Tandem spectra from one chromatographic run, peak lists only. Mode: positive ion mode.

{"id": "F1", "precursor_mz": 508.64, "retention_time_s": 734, "peakList": {"508.58": 100, "508.55": 67, "439.14": 13, "270.32": 11, "256.30": 9, "506.52": 8, "440.15": 8, "240.27": 6, "243.29": 6, "442.30": 6, "508.26": 6, "373.16": 6, "463.24": 6, "257.26": 6, "438.79": 6, "385.35": 6, "493.50": 6, "507.03": 6, "284.29": 5, "195.09": 5, "284.34": 5, "286.34": 5, "454.50": 5, "508.46": 5, "249.19": 5, "423.16": 5, "226.95": 5, "490.54": 5, "508.30": 5, "492.53": 5, "256.26": 5, "453.76": 5, "508.86": 4, "371.17": 3}}

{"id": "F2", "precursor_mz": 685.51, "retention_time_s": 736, "peakList": {"685.43": 100, "683.57": 5, "226.95": 4, "682.64": 2, "685.55": 2, "243.18": 2, "682.79": 2, "685.21": 2, "430.90": 2, "200.95": 2, "533.33": 2, "564.91": 2, "685.66": 2, "158.96": 2, "354.90": 2, "390.29": 2, "683.43": 2, "627.71": 2, "683.62": 2, "567.94": 2, "155.63": 1, "293.53": 1, "342.70": 1, "227.96": 1, "427.32": 1, "599.36": 1, "667.17": 1, "363.93": 1, "455.51": 1, "279.08": 1, "299.07": 1, "466.36": 1, "602.35": 1, "676.86": 1, "330.24": 1, "628.03": 1}}

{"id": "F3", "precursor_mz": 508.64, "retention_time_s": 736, "peakList": {"508.55": 100, "256.26": 16, "284.30": 10, "243.25": 9, "265.14": 8, "439.15": 8, "506.54": 8, "226.26": 8, "285.29": 8, "459.31": 8, "193.12": 7, "306.84": 7, "73.39": 7, "411.43": 7, "280.30": 6, "46.46": 6, "279.28": 6, "466.49": 6, "255.30": 6, "298.31": 6, "464.51": 6, "508.87": 6, "256.30": 6, "296.34": 6, "269.27": 6, "451.79": 6, "467.81": 6, "254.29": 5, "340.35": 5, "348.46": 5, "434.05": 5, "501.75": 5, "505.77": 5, "506.39": 5, "508.33": 5, "508.46": 5}}

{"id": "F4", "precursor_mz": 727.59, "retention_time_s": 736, "peakList": {"685.43": 100, "686.44": 56, "687.44": 13, "727.50": 10, "688.44": 4}}

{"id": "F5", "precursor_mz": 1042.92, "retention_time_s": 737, "peakList": {"226.95": 100, "362.93": 81, "430.91": 63, "906.83": 30, "770.86": 28, "631.46": 27, "1042.81": 25, "974.80": 21, "158.96": 20, "294.93": 18, "767.43": 18, "522.60": 18, "566.89": 17, "498.90": 16, "523.60": 16, "838.84": 15, "168.76": 13, "420.73": 13, "632.48": 13, "699.46": 13, "265.97": 12, "907.34": 12, "1038.98": 12, "252.87": 11, "634.87": 11, "1040.82": 11, "227.07": 11, "437.19": 11, "227.95": 10, "524.86": 10, "972.71": 10, "826.35": 10, "893.57": 10, "418.25": 10, "802.81": 10, "940.82": 10}}

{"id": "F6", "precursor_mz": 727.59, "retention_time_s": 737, "peakList": {"685.43": 100, "686.44": 62, "687.44": 14, "727.51": 10, "226.95": 8, "727.46": 5, "703.43": 5, "660.80": 4, "454.17": 4, "727.65": 4}}

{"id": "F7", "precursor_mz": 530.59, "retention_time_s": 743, "peakList": {"530.53": 100, "226.95": 7, "158.96": 6, "528.55": 4, "362.92": 3, "280.44": 2, "498.89": 2, "528.87": 2, "418.70": 2, "482.31": 2, "166.43": 1, "459.14": 1, "227.96": 1, "148.00": 1, "433.64": 1, "254.98": 1, "122.06": 1, "280.30": 1, "396.97": 1, "495.34": 1, "478.12": 1, "463.20": 1, "530.83": 1, "194.96": 1, "430.92": 1, "449.52": 1, "377.05": 1, "465.08": 1, "512.81": 1, "276.01": 1, "530.31": 1, "530.37": 1}}

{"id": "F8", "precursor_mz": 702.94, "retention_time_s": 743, "peakList": {"226.95": 100, "430.91": 65, "362.92": 53, "158.96": 44, "566.89": 27, "631.47": 23, "702.86": 17, "699.46": 13, "498.90": 13, "633.46": 12, "700.01": 12, "699.01": 11, "632.48": 11, "431.93": 10, "702.60": 9, "634.86": 9, "701.39": 9, "294.94": 9, "699.66": 8, "113.07": 7, "371.16": 7, "473.25": 7, "158.99": 6, "435.29": 6, "142.94": 6, "119.09": 6, "287.17": 6, "90.73": 5, "291.59": 5, "330.62": 5, "352.90": 5, "227.96": 5, "669.91": 5, "330.16": 5, "412.25": 5, "90.98": 5}}

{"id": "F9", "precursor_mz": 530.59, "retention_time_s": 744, "peakList": {"530.53": 100, "226.95": 10, "530.31": 4, "528.55": 3, "265.26": 2, "227.96": 2, "135.00": 2, "158.96": 2, "309.34": 2, "80.55": 2, "256.30": 2, "294.98": 2, "528.32": 2, "68.64": 2, "490.98": 2, "242.93": 2, "327.00": 2, "516.37": 2, "409.25": 2, "530.42": 2, "294.94": 2, "347.13": 2, "404.31": 2, "119.86": 2, "437.07": 2, "500.22": 2, "205.55": 1, "330.89": 1, "433.83": 1, "326.94": 1, "468.99": 1, "471.80": 1, "375.18": 1, "489.40": 1, "232.91": 1, "420.88": 1}}

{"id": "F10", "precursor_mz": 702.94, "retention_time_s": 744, "peakList": {"226.95": 100, "430.91": 76, "158.97": 42, "362.92": 30, "631.47": 17, "566.88": 17, "700.46": 16, "431.92": 15, "632.48": 12, "498.90": 11, "701.39": 10, "363.94": 9, "142.94": 9, "633.47": 8, "699.46": 8, "634.88": 8, "227.96": 8, "567.89": 7, "364.93": 7, "294.95": 7, "466.53": 7, "227.00": 7, "178.10": 6, "699.02": 6, "76.32": 6, "84.31": 6, "669.45": 6, "70.31": 6, "122.09": 6, "632.56": 6, "491.11": 6, "167.01": 5, "179.00": 5, "228.96": 5, "497.35": 5, "83.65": 5}}

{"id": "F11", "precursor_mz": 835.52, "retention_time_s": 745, "peakList": {"226.95": 100, "566.89": 36, "702.87": 28, "631.47": 24, "430.92": 18, "362.93": 16, "767.44": 11, "158.96": 11, "835.48": 10, "634.87": 9, "633.48": 8, "703.87": 8, "770.85": 8, "632.46": 8, "702.96": 8, "348.94": 8, "331.41": 7, "64.41": 6, "633.66": 6, "498.90": 6, "577.31": 6, "270.98": 6, "420.88": 6, "135.05": 5, "137.46": 5, "146.12": 5, "330.25": 5, "466.53": 5, "835.73": 5, "277.27": 5, "585.44": 5, "216.92": 5, "294.94": 5, "497.40": 5, "723.69": 5, "805.14": 5}}

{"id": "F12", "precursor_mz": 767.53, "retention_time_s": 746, "peakList": {"226.95": 100, "362.92": 45, "631.47": 36, "498.90": 34, "634.88": 30, "430.91": 26, "158.97": 25, "767.45": 22, "294.94": 17, "431.92": 17, "566.89": 14, "632.47": 14, "699.45": 13, "530.85": 13, "758.91": 11, "590.34": 10, "765.50": 10, "499.90": 10, "262.12": 10, "631.15": 9, "195.38": 9, "635.39": 9, "156.99": 8, "271.16": 8, "264.13": 8, "46.63": 8, "591.52": 8, "227.96": 8, "336.93": 8, "281.19": 7, "302.85": 7, "523.60": 7, "702.91": 7, "76.75": 7, "596.36": 7, "685.64": 7}}

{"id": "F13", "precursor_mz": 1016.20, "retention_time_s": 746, "peakList": {"508.55": 100, "509.55": 41, "362.93": 22, "226.95": 18, "430.92": 15, "1013.75": 10, "519.89": 9, "540.03": 8, "437.17": 8, "559.58": 8, "466.53": 8, "331.84": 7, "1016.06": 7, "184.20": 7, "294.95": 7, "356.40": 7, "947.87": 7, "548.22": 7, "232.91": 7, "509.44": 7, "474.95": 6, "495.90": 6, "547.90": 6, "949.34": 6, "1011.72": 6, "270.98": 6, "485.29": 6, "829.96": 6, "301.20": 6, "355.83": 6, "508.48": 6, "566.90": 6, "293.08": 6, "371.16": 6, "158.96": 6, "838.83": 6}}

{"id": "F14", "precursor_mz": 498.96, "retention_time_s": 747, "peakList": {"226.95": 100, "158.96": 19, "495.57": 16, "362.93": 12, "452.48": 8, "496.57": 8, "227.95": 7, "228.96": 7, "199.08": 4, "96.42": 4, "295.95": 4}}

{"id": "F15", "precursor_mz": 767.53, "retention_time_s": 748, "peakList": {"226.95": 100, "158.97": 63, "498.90": 52, "430.92": 50, "362.93": 39, "631.47": 23, "767.45": 23, "294.94": 21, "566.90": 18, "634.88": 14, "226.98": 12, "508.55": 12, "499.90": 12, "763.50": 12, "765.70": 12, "764.18": 11, "135.05": 11, "434.90": 11, "216.94": 10, "763.70": 10, "567.91": 9, "226.66": 9, "379.44": 9, "764.86": 9, "702.40": 8, "220.02": 8, "632.47": 8, "492.55": 8, "90.98": 8, "428.42": 8, "631.09": 8, "630.47": 8, "664.63": 8, "767.58": 7, "142.94": 7, "244.92": 7}}

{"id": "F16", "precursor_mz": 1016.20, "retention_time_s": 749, "peakList": {"508.54": 100, "509.55": 27, "226.95": 18, "158.97": 10, "907.20": 10, "1013.66": 10, "510.55": 8, "467.06": 8, "507.53": 8, "270.98": 8, "268.96": 7, "812.86": 7, "496.58": 7, "868.32": 6, "106.95": 6, "746.88": 6, "780.43": 6, "110.72": 6, "362.92": 6, "474.47": 6, "504.53": 6, "510.90": 6, "669.18": 6, "877.32": 6, "135.00": 6, "173.15": 6, "495.57": 6, "431.91": 6, "420.88": 6, "466.54": 6, "508.63": 6, "706.76": 6, "719.83": 6, "743.54": 6, "745.84": 6, "200.94": 5}}

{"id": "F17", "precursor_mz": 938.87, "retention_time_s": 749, "peakList": {"226.95": 100, "430.91": 39, "362.93": 23, "498.90": 18, "158.96": 17, "631.46": 16, "699.45": 15, "634.88": 15, "432.92": 14, "702.86": 14, "44.97": 13, "770.86": 12, "431.92": 12, "885.86": 11, "566.89": 11, "635.86": 11, "148.63": 10, "326.94": 10, "343.34": 10, "570.88": 10, "801.55": 10, "919.91": 10, "531.17": 10, "523.64": 9, "861.03": 9, "906.83": 9, "93.46": 9, "329.26": 9, "146.11": 9, "244.98": 9, "419.94": 9, "583.86": 9, "634.94": 9, "256.96": 8, "448.89": 8, "492.57": 8}}

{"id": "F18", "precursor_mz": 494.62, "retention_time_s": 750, "peakList": {"494.57": 100, "226.95": 46, "362.93": 21, "452.48": 13, "492.55": 10, "158.96": 10, "486.43": 7, "294.94": 6, "491.82": 6, "90.98": 6, "183.94": 6, "430.92": 6, "411.00": 6, "492.60": 6, "357.14": 6, "471.80": 6, "53.41": 5, "227.96": 5, "492.34": 5, "451.78": 5, "240.18": 5, "240.27": 5, "242.28": 5, "453.49": 5, "193.75": 4, "425.89": 4, "242.16": 4, "285.31": 4, "268.30": 4, "311.17": 4, "477.18": 4, "59.27": 4, "184.05": 4, "450.82": 4, "480.48": 4, "363.79": 3}}

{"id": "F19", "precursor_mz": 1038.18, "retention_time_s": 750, "peakList": {"226.95": 100, "530.53": 74, "531.53": 51, "362.93": 37, "430.92": 27, "631.47": 23, "1038.07": 16, "770.85": 14, "532.54": 12, "974.81": 12, "906.84": 11, "839.82": 11, "971.41": 10, "566.89": 10, "311.01": 9, "635.48": 9, "838.84": 9, "936.29": 9, "767.43": 9, "1008.80": 9, "134.10": 8, "973.10": 8, "294.94": 8, "587.50": 8, "634.89": 8, "702.88": 8, "447.04": 8, "285.11": 8, "531.31": 8, "216.92": 7, "973.41": 7, "530.68": 7, "969.02": 7, "436.89": 7, "632.50": 7, "662.82": 7}}

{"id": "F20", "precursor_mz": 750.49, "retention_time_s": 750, "peakList": {"709.38": 100, "711.38": 67, "226.95": 49, "710.38": 41, "158.96": 20, "712.39": 19, "713.39": 12, "710.47": 11, "685.42": 10, "693.35": 10, "695.36": 10, "523.60": 10, "746.84": 10, "720.47": 10, "747.84": 10, "364.06": 9, "522.58": 9, "466.54": 9, "194.06": 8, "432.92": 8, "426.39": 8, "583.40": 8, "634.88": 8, "698.62": 8, "467.54": 8, "750.59": 8, "216.93": 7, "750.41": 7, "477.92": 7, "686.46": 7, "708.98": 7, "711.94": 7, "132.99": 7, "653.32": 7, "244.16": 7, "276.93": 7}}

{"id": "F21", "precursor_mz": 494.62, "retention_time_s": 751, "peakList": {"494.62": 100, "226.98": 46, "362.97": 13, "158.98": 13, "492.61": 10, "452.53": 9, "493.06": 7, "471.85": 6, "186.03": 5, "163.73": 5, "425.18": 5, "271.35": 4, "446.85": 4, "215.01": 4, "491.40": 4, "184.92": 4, "310.87": 4, "430.95": 4, "165.53": 4, "437.32": 4, "452.75": 4, "294.97": 3, "187.95": 3, "324.19": 3, "492.52": 3, "494.94": 3, "198.24": 3, "229.65": 3, "47.87": 3, "218.95": 3, "78.66": 3, "427.33": 3, "324.40": 3, "336.84": 3, "494.30": 3, "242.31": 3}}

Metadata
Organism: Cyanobacteria
Acquired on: maXis
Preparation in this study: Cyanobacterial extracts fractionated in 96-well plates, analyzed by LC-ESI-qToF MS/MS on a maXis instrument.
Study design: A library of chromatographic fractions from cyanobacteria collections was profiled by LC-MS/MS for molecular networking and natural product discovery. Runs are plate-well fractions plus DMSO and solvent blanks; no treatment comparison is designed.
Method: LC-ESI-qToF MS/MS, maXis
Data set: Cyanobacteria
Accession: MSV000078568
